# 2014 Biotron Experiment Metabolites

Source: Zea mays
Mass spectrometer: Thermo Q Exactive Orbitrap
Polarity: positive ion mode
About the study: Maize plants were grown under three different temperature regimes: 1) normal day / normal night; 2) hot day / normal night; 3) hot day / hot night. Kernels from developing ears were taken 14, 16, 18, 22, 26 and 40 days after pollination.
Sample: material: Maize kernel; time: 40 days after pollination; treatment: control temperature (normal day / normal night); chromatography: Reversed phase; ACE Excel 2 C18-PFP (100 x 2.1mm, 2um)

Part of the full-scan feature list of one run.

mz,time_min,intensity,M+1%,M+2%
378.8050,0.72,1.0e5,-,-
422.8033,0.72,1.0e5,-,-
530.7545,0.72,9.8e4,-,-
436.7778,0.72,7.8e4,-,-
278.8694,0.72,7.1e4,-,-
794.6144,0.72,6.9e4,-,-
294.8430,0.73,5.9e5,-,-
106.9512,0.73,5.7e5,-,-
258.8993,0.73,5.0e5,-,-
610.7197,0.73,4.1e5,-,-
510.7830,0.73,4.0e5,-,-
210.8822,0.73,2.4e5,-,-
342.8604,0.73,2.4e5,-,-
612.7183,0.73,2.2e5,-,-
79.9905,0.73,2.2e5,-,-
84.9120,0.73,2.0e5,-,-
712.6534,0.73,1.1e5,-,-
428.8211,0.73,1.0e5,-,-
696.6794,0.73,1.0e5,-,-
203.2232,0.73,1.0e5,-,-
778.6442,0.73,1.0e5,-,-
446.7936,0.73,8.8e4,-,-
596.7422,0.73,8.3e4,-,-
494.8089,0.73,8.0e4,-,-
164.9353,0.73,7.6e4,-,-
237.0403,0.73,1.8e5,-,-
548.6970,0.73,7.3e4,-,-
296.8132,0.74,6.4e5,-,-
380.7746,0.74,3.7e5,-,-
364.8002,0.74,2.3e5,-,-
298.8111,0.74,1.8e5,-,-
164.0742,0.74,1.5e5,-,-
382.7728,0.74,1.3e5,-,-
448.7622,0.74,1.3e5,-,-
127.1234,0.74,1.2e5,-,-
464.7371,0.74,1.2e5,-,-
460.8568,0.74,9.5e4,-,-
315.9500,0.74,8.1e4,-,-
265.9232,0.74,7.6e4,-,-
532.7241,0.74,7.0e4,-,-
466.7347,0.74,6.9e4,-,-
292.9338,0.74,7.3e5,-,-
181.9619,0.74,6.5e5,-,-
234.1812,0.74,6.2e5,11,-
199.0846,0.74,5.5e5,-,-
214.8500,0.74,5.2e5,-,-
465.0415,0.74,3.4e5,-,-
280.8396,0.74,3.3e5,-,-
231.9889,0.74,2.9e5,-,-
280.8185,0.74,2.3e5,-,-
376.8946,0.74,2.0e5,-,-
264.8446,0.74,1.5e5,-,-
294.9317,0.74,1.4e5,-,-
360.9209,0.74,1.4e5,-,-
282.8165,0.74,1.2e5,-,-
198.8762,0.74,1.2e5,-,-
348.7844,0.74,1.1e5,-,-
151.9514,0.74,9.9e4,-,-
183.9601,0.74,9.0e4,-,-
449.0677,0.74,7.3e4,-,-
348.8270,0.74,7.2e4,-,-
264.8654,0.74,6.8e4,-,-
196.8783,0.75,9.4e5,-,-
176.8943,0.75,6.6e5,-,-
251.0310,0.75,6.4e5,-,-
114.8933,0.75,4.4e5,-,-
302.0639,0.75,3.0e5,-,-
344.9058,0.75,2.0e5,-,-
276.9598,0.75,1.8e5,-,-
336.9489,0.75,1.4e5,-,-
180.9042,0.75,1.3e5,-,-
247.9125,0.75,1.2e5,-,-
165.9880,0.75,1.1e5,-,-
266.8422,0.75,7.8e4,-,-
220.8926,0.75,7.6e4,-,-
238.9910,0.75,6.8e4,-,-
158.9224,0.75,9.7e5,-,-
310.8292,0.75,4.1e5,-,-
294.8550,0.75,2.7e5,-,-
328.9314,0.75,1.6e5,-,-
320.1455,0.75,1.3e5,-,-
278.0635,0.75,1.2e5,-,-
262.0325,0.75,1.2e5,-,-
179.9827,0.75,1.2e5,-,-
517.0131,0.75,1.2e5,-,-
306.9494,0.75,1.1e5,-,-
110.0718,0.75,9.9e4,-,-
373.0295,0.75,8.7e4,-,-
254.9692,0.75,8.2e4,-,-
312.8268,0.75,7.9e4,-,-
160.9202,0.75,7.0e4,-,-
190.0025,0.75,6.9e4,-,-
194.0332,0.76,1.0e6,9,9
209.9569,0.76,5.4e5,-,-
224.0764,0.76,5.0e5,-,-
161.1286,0.76,4.3e5,-,-
343.1235,0.76,4.2e5,14,-
298.9932,0.76,3.9e5,-,-
142.0267,0.76,2.4e5,-,-
76.0401,0.76,1.7e5,-,-
217.0137,0.76,1.5e5,-,-
197.1013,0.76,1.5e5,-,-
201.0359,0.76,1.4e5,-,-
177.0249,0.76,1.3e5,-,-
227.1159,0.76,1.1e5,-,-
292.1981,0.76,1.1e5,-,-
120.9666,0.76,9.9e4,-,-
268.9848,0.76,9.0e4,-,-
501.0403,0.76,8.4e4,-,-
253.0075,0.76,7.3e4,-,-
87.0561,0.77,6.9e5,-,-
240.1081,0.77,2.7e5,-,-
181.0708,0.77,2.1e5,-,-
176.1168,0.77,2.1e5,-,-
164.0556,0.77,1.8e5,-,-
254.0191,0.77,1.6e5,-,-
475.1777,0.77,1.5e5,-,-
172.9525,0.77,1.4e5,-,-
345.8892,0.77,1.3e5,-,-
142.9483,0.77,1.3e5,-,-
335.0735,0.77,1.2e5,-,-
202.9803,0.77,1.1e5,-,-
195.9684,0.77,1.1e5,-,-
202.0199,0.77,9.0e4,-,-
178.0587,0.77,7.5e4,-,-
223.9636,0.77,7.2e4,-,-
150.0763,0.77,5.5e5,-,-
216.0632,0.77,3.3e5,-,-
141.0661,0.77,2.5e5,-,-
200.9473,0.77,1.7e5,-,-
326.1272,0.77,1.7e5,-,-
329.9152,0.77,1.2e5,-,-
243.0265,0.77,1.2e5,-,-
217.9972,0.77,1.1e5,-,-
237.1085,0.77,9.0e4,-,-
211.9552,0.77,8.3e4,-,-
269.9686,0.77,8.3e4,-,-
181.0586,0.77,8.2e4,-,-
145.0498,0.78,7.7e5,-,-
193.9830,0.78,4.2e5,-,-
74.0245,0.78,3.0e5,-,-
476.1619,0.78,2.5e5,-,-
293.0265,0.78,2.5e5,-,-
174.8870,0.78,2.5e5,-,-
272.0975,0.78,2.1e5,-,-
124.0874,0.78,1.1e5,-,-
283.0190,0.78,1.0e5,-,-
210.9772,0.78,9.3e4,-,-
177.1349,0.78,8.6e4,-,-
158.0216,0.78,8.4e4,-,-
397.0418,0.78,7.9e4,-,-
358.1852,0.78,7.8e4,-,-
268.1029,0.78,7.7e4,-,-
135.0421,0.78,7.3e4,-,-
359.0854,0.78,7.2e5,15,-
288.1288,0.78,7.0e5,10,-
293.0846,0.78,5.7e5,12,-
279.0481,0.78,5.3e5,11,-
281.0631,0.78,4.7e5,11,-
253.0916,0.78,4.6e5,-,-
169.0587,0.78,3.4e5,-,-
343.1114,0.78,2.8e5,-,-
243.1073,0.78,2.8e5,-,-
258.1185,0.78,1.6e5,-,-
265.0890,0.78,1.6e5,-,-
142.0978,0.78,1.2e5,-,-
404.1405,0.78,1.0e5,-,-
178.0089,0.78,9.2e4,-,-
96.9224,0.78,8.8e4,-,-
307.0424,0.78,8.2e4,-,-
301.0169,0.78,7.7e4,-,-
222.9881,0.78,7.0e4,-,-
208.0483,0.79,1.0e6,7,7
249.0456,0.79,4.0e5,-,-
206.0553,0.79,3.5e5,-,-
251.0530,0.79,2.3e5,-,-
305.1340,0.79,1.7e5,-,-
316.9945,0.79,1.4e5,-,-
192.0745,0.79,1.4e5,-,-
224.9561,0.79,1.2e5,-,-
213.0962,0.79,1.1e5,-,-
299.1116,0.79,1.1e5,-,-
270.1179,0.79,1.1e5,-,-
338.9851,0.79,9.1e4,-,-
131.5427,0.79,9.1e4,-,-
235.0787,0.79,8.8e4,-,-
256.9824,0.79,8.2e4,-,-
217.0713,0.79,7.9e4,-,-
235.0212,0.79,4.9e5,-,-
249.0372,0.79,2.0e5,-,-
287.0138,0.79,9.2e4,-,-
175.5418,0.79,8.0e4,-,-
165.0759,0.80,6.8e5,-,-
247.0576,0.80,4.7e5,-,-
200.1129,0.80,2.9e5,-,-
113.0004,0.80,2.9e5,-,-
191.0319,0.80,1.8e5,-,-
214.0927,0.80,1.6e5,-,-
192.0557,0.80,1.5e5,-,-
263.0741,0.80,1.5e5,-,-
337.1717,0.80,1.3e5,-,-
267.0390,0.80,1.3e5,-,-
188.0669,0.80,1.3e5,-,-
197.0655,0.80,8.1e4,-,-
332.9665,0.80,7.2e4,-,-
210.0972,0.80,7.1e4,-,-
227.0507,0.80,6.9e4,-,-
265.0235,0.80,7.3e5,7,-
201.0520,0.80,2.5e5,-,-
212.0765,0.80,2.4e5,-,-
179.0551,0.80,2.3e5,-,-
233.0687,0.80,2.2e5,-,-
233.0061,0.80,2.2e5,-,-
187.0004,0.80,2.1e5,-,-
132.0659,0.80,1.9e5,-,-
285.0138,0.80,1.8e5,-,-
290.0754,0.80,1.6e5,-,-
241.0086,0.80,1.3e5,-,-
223.0816,0.80,1.3e5,-,-
445.0870,0.80,1.1e5,-,-
269.0394,0.80,1.1e5,-,-
195.1133,0.80,1.0e5,-,-
233.0635,0.80,8.8e4,-,-
317.1587,0.80,8.2e4,-,-
228.1080,0.80,7.9e4,-,-
129.0314,0.80,6.9e4,-,-
405.0505,0.80,6.8e4,-,-
277.1396,0.81,3.6e5,-,-
252.1082,0.81,3.5e5,-,-
280.9959,0.81,3.4e5,-,-
115.0394,0.81,2.6e5,-,-
140.5390,0.81,2.1e5,-,-
225.0349,0.81,1.9e5,-,-
175.0577,0.81,1.7e5,-,-
259.0691,0.81,1.5e5,-,-
140.0330,0.81,1.5e5,-,-
249.0010,0.81,1.3e5,-,-
217.0321,0.81,1.2e5,-,-
161.0214,0.81,1.1e5,-,-
233.0273,0.81,9.8e4,-,-
176.1397,0.81,9.2e4,-,-
122.0275,0.82,4.9e5,-,-
207.9986,0.82,3.1e5,-,-
223.9723,0.82,2.3e5,-,-
316.1631,0.82,1.7e5,-,-
284.1065,0.82,1.7e5,-,-
149.0579,0.82,1.6e5,-,-
366.0709,0.82,1.2e5,-,-
131.0344,0.82,1.2e5,-,-
244.0927,0.82,9.5e4,-,-
228.0717,0.82,9.0e4,-,-
152.0321,0.82,8.9e4,-,-
168.0063,0.82,8.4e4,-,-
553.1704,0.82,6.6e5,17,-
84.0452,0.82,4.2e5,-,-
148.5365,0.82,3.8e5,-,-
277.0318,0.82,2.5e5,-,-
266.1599,0.82,2.1e5,-,-
322.0625,0.82,1.4e5,-,-
150.1126,0.82,1.4e5,-,-
205.0111,0.82,1.2e5,-,-
277.0833,0.82,1.0e5,-,-
171.0417,0.82,1.0e5,-,-
192.0247,0.82,1.0e5,-,-
185.0450,0.82,1.0e5,-,-
164.0921,0.83,4.6e5,-,-
537.1955,0.83,3.8e5,-,-
177.0620,0.83,3.7e5,-,-
238.5637,0.83,3.5e5,-,-
256.1028,0.83,3.3e5,-,-
151.0391,0.83,3.1e5,12,-
166.5432,0.83,2.2e5,-,-
261.0582,0.83,1.8e5,-,-
178.0510,0.83,1.8e5,-,-
215.0180,0.83,1.7e5,-,-
128.0234,0.83,1.5e5,-,-
177.0318,0.83,1.5e5,-,-
149.0448,0.83,1.4e5,-,-
157.5378,0.83,1.3e5,-,-
199.0441,0.83,1.2e5,-,-
120.1024,0.83,1.1e5,-,-
342.0621,0.83,1.1e5,-,-
184.0818,0.83,8.9e4,-,-
364.0534,0.83,7.6e4,-,-
176.0920,0.83,7.4e4,-,-
204.0185,0.83,7.2e4,-,-
119.0181,0.83,7.0e4,-,-
239.5720,0.83,6.8e4,-,-
191.0663,0.83,5.5e5,-,-
169.0459,0.83,2.0e5,-,-
260.0528,0.83,1.7e5,-,-
309.1290,0.83,8.6e4,-,-
169.0975,0.84,3.8e5,-,-
446.2388,0.84,3.6e5,-,-
167.0131,0.84,1.8e5,-,-
176.1032,0.84,1.8e5,-,-
282.1185,0.84,1.2e5,-,-
120.0241,0.84,1.0e5,-,-
173.0423,0.84,8.9e4,-,-
157.9743,0.84,7.5e4,-,-
118.0617,0.84,6.9e4,-,-
120.9814,0.84,8.0e5,-,-
306.2139,0.84,5.8e5,-,-
148.9760,0.84,4.7e5,-,-
227.0909,0.84,4.5e5,-,-
182.9855,0.84,3.5e5,-,-
140.0685,0.84,2.7e5,-,-
270.1004,0.84,2.6e5,-,-
150.0144,0.84,2.6e5,-,-
211.1170,0.84,2.4e5,-,-
190.1319,0.84,2.1e5,-,-
176.9720,0.84,1.7e5,-,-
164.9483,0.84,1.5e5,-,-
171.9921,0.84,1.4e5,-,-
223.9884,0.84,1.2e5,-,-
319.5905,0.84,1.0e5,-,-
125.0030,0.84,9.6e4,-,-
177.0073,0.84,9.3e4,-,-
131.9746,0.84,8.1e4,-,-
138.9864,0.84,7.0e4,-,-
136.9535,0.85,6.8e5,-,-
126.9985,0.85,3.0e5,-,-
161.9699,0.85,1.7e5,-,-
102.0347,0.85,1.4e5,-,-
177.9800,0.85,1.1e5,-,-
132.0041,0.85,7.9e4,-,-
100.0335,0.85,7.6e4,-,-
116.9667,0.86,6.5e5,-,-
84.9605,0.86,4.5e5,-,-
126.0530,0.86,3.6e5,-,-
99.0041,0.86,2.5e5,-,-
153.9563,0.86,2.2e5,-,-
158.0030,0.86,9.1e4,-,-
131.5340,0.86,8.9e4,-,-
128.5217,0.86,9.3e5,-,-
139.9824,0.86,6.8e5,-,-
118.9431,0.86,5.2e5,-,-
240.0713,0.86,4.2e5,-,-
130.5262,0.86,3.2e5,-,-
184.9859,0.86,3.1e5,-,-
135.9457,0.86,3.0e5,-,-
140.0296,0.86,2.8e5,-,-
130.9653,0.86,2.5e5,-,-
122.0197,0.86,2.4e5,-,-
70.0134,0.86,2.3e5,-,-
197.0075,0.86,2.2e5,-,-
245.0271,0.86,1.9e5,-,-
200.9724,0.86,1.8e5,-,-
144.9614,0.86,1.8e5,-,-
113.9642,0.86,1.5e5,-,-
186.9565,0.86,1.5e5,-,-
367.1214,0.86,1.4e5,-,-
81.5213,0.86,1.4e5,-,-
163.9406,0.86,1.4e5,-,-
100.9997,0.86,1.3e5,-,-
186.9813,0.86,1.2e5,-,-
261.0013,0.86,1.2e5,-,-
91.0283,0.86,1.2e5,-,-
124.0153,0.86,1.1e5,-,-
139.9635,0.86,9.8e4,-,-
157.9931,0.86,8.6e4,-,-
100.0513,0.86,7.8e4,-,-
168.9898,0.86,7.6e4,-,-
383.0946,0.86,7.5e4,-,-
97.0083,0.86,7.5e4,-,-
106.9925,0.86,7.4e4,-,-
130.0084,0.86,7.4e4,-,-
107.9510,0.86,7.1e4,-,-
245.1809,0.87,9.6e5,-,-
455.1158,0.87,8.9e5,18,-
137.5269,0.87,6.7e5,-,-
335.0948,0.87,5.2e5,-,-
247.0425,0.87,3.7e5,-,-
351.0694,0.87,2.7e5,-,-
242.0869,0.87,2.4e5,-,-
244.0793,0.87,2.3e5,-,-
263.0167,0.87,1.8e5,-,-
178.0713,0.87,1.8e5,-,-
100.0399,0.87,1.7e5,-,-
131.0567,0.87,1.2e5,-,-
138.0553,0.87,1.2e5,-,-
353.0844,0.87,9.7e4,-,-
101.0353,0.87,8.8e4,-,-
149.0348,0.87,8.4e4,-,-
152.9978,0.87,8.2e4,-,-
417.1606,0.87,5.7e5,15,-
270.0609,0.87,5.7e5,-,-
281.0710,0.87,4.5e5,-,-
399.1156,0.87,3.8e5,-,-
337.1105,0.87,2.0e5,-,-
177.1237,0.87,1.3e5,-,-
189.0395,0.87,7.6e4,-,-
255.1077,0.88,7.6e5,-,-
310.1135,0.88,7.1e5,-,-
93.0554,0.88,3.2e5,-,-
608.2401,0.88,1.8e5,-,-
192.0868,0.88,1.6e5,-,-
166.0536,0.88,1.1e5,-,-
262.1036,0.88,1.0e5,-,-
75.0450,0.88,1.0e5,-,-
